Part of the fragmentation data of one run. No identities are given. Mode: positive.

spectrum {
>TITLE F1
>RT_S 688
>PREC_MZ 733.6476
          mz        Abund
=========================
    159.0071           80
    227.0145          100
    237.1663           27
    248.2410           37
    363.0270           70
    431.0282           69
    432.0330           71
    439.4219           28
    494.7054           41
    567.0510           64
    670.1470           27
    698.6707           63
    699.1942           52
    699.6882           28
    700.2683           31
    715.9447           28
    731.0248           37
    731.8313           27
}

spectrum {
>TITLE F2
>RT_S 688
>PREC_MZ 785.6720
          mz        Abund
=========================
    227.0135            6
    252.2394            7
    303.2665            4
    363.0290            7
    435.4756            7
    467.5026            6
    489.4894           18
    490.4865            7
    516.0369            6
    517.4961            6
    518.4931            5
    717.7285          100
    718.7354           36
    719.7371           10
}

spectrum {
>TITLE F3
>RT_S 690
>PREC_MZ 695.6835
          mz        Abund
=========================
    119.1469           67
    137.1782           74
    149.0974           74
    217.0632          100
    272.8604           78
    282.3286           62
    284.9771           65
    421.1099           64
    439.0876           64
    485.6896           64
    496.7186           74
    658.7812           69
    664.7929           78
    676.9915           76
    679.8794           65
    690.4825           88
    692.8616           82
    693.8635           83
}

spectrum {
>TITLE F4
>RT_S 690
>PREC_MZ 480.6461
          mz        Abund
=========================
    108.0247           92
    179.2332           76
    282.0446           80
    391.0662           76
    414.4891           76
    425.3592           94
    447.3110           74
    460.0468          100
    477.5392           84
}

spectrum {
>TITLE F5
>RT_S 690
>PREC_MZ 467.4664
          mz        Abund
=========================
     93.1175           79
    227.0679           71
    236.2502           69
    302.9865           71
    357.3257           60
    363.1095           90
    401.4592           66
    464.7554           45
    465.7696          100
}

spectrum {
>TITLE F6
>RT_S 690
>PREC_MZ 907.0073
          mz        Abund
=========================
    107.0072            9
    148.1674            9
    159.0457           12
    227.0661          100
    363.1078           19
    431.1300           22
    490.4881            9
    494.8129           11
    499.1549           17
    567.1711           12
    608.5714           20
    626.5804           10
    635.1998           34
    703.2156            9
    704.2598           12
    771.2435           33
    904.0540           26
    905.0396            9
}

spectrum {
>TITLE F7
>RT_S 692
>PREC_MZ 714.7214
          mz        Abund
=========================
    121.1256            5
    137.1602            5
    161.1681            8
    179.1831            6
    183.2136            8
    251.2193           63
    252.2232            6
    271.2878            8
    363.0080            4
    431.0099            6
    435.4427           20
    467.4801           36
    468.4851            8
    489.4660          100
    490.4694           30
    517.4692           49
    518.4718           16
    712.7267            4
}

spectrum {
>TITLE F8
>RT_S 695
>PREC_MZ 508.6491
          mz        Abund
=========================
    158.9619           53
    163.1225           41
    226.9513           36
    256.2607           62
    257.2673           70
    258.2719           38
    267.2846           54
    282.3107           39
    284.2914           81
    285.2898           42
    304.8915           34
    322.8021           36
    371.1626          100
    394.8767           41
    409.2046           41
    505.3208           37
    506.5598           53
    506.7325           41
}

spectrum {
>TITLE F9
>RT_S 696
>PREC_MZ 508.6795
          mz        Abund
=========================
    150.0943           26
    158.9617           27
    182.8985           27
    226.9536           48
    254.2816           29
    256.2659          100
    256.2980           27
    268.2857           27
    270.3089           27
    281.6958           34
    284.2935           28
    296.1105           29
    314.0543           29
    371.1593           27
    439.1478           59
    445.7929           33
    500.4520           32
    506.1664           27
}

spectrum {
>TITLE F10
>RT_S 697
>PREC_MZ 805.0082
          mz        Abund
=========================
    139.1476           12
    145.1236           11
    158.9656           20
    226.9506          100
    256.9669           11
    360.2308           11
    362.9226           14
    429.3097           12
    430.9158           26
    432.9127           11
    438.5079           14
    446.8187           11
    499.9082           11
    666.8280           11
    673.4746           11
    770.8523           11
    788.5870           12
    802.5809           12
}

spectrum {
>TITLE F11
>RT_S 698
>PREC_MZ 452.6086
          mz        Abund
=========================
    200.9882           76
    226.9982           90
    228.2864           71
    252.9353           60
    259.0843           74
    306.9739           60
    371.2405           76
    371.9656           62
    383.1763           67
    385.2717           74
    414.3728          100
    431.0132           67
    450.3053           60
}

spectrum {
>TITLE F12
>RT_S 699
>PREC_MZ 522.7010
          mz        Abund
=========================
     95.1265           21
    129.0128           21
    177.9892           24
    184.9684           24
    227.0586           30
    252.9958           21
    321.0121           28
    321.0540           22
    389.0283           23
    413.4462           22
    439.3494           21
    441.1536           22
    453.4413           22
    479.7430           22
    490.0253           24
    507.8980           21
    520.5767           31
    520.8183          100
}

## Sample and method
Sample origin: Cyanobacteria
Acquired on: maXis
Preparation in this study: Cyanobacterial extracts fractionated in 96-well plates, analyzed by LC-ESI-qToF MS/MS on a maXis instrument.
Run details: method: LC-ESI-qToF MS/MS, maXis
Project: Cyanobacteria
MassIVE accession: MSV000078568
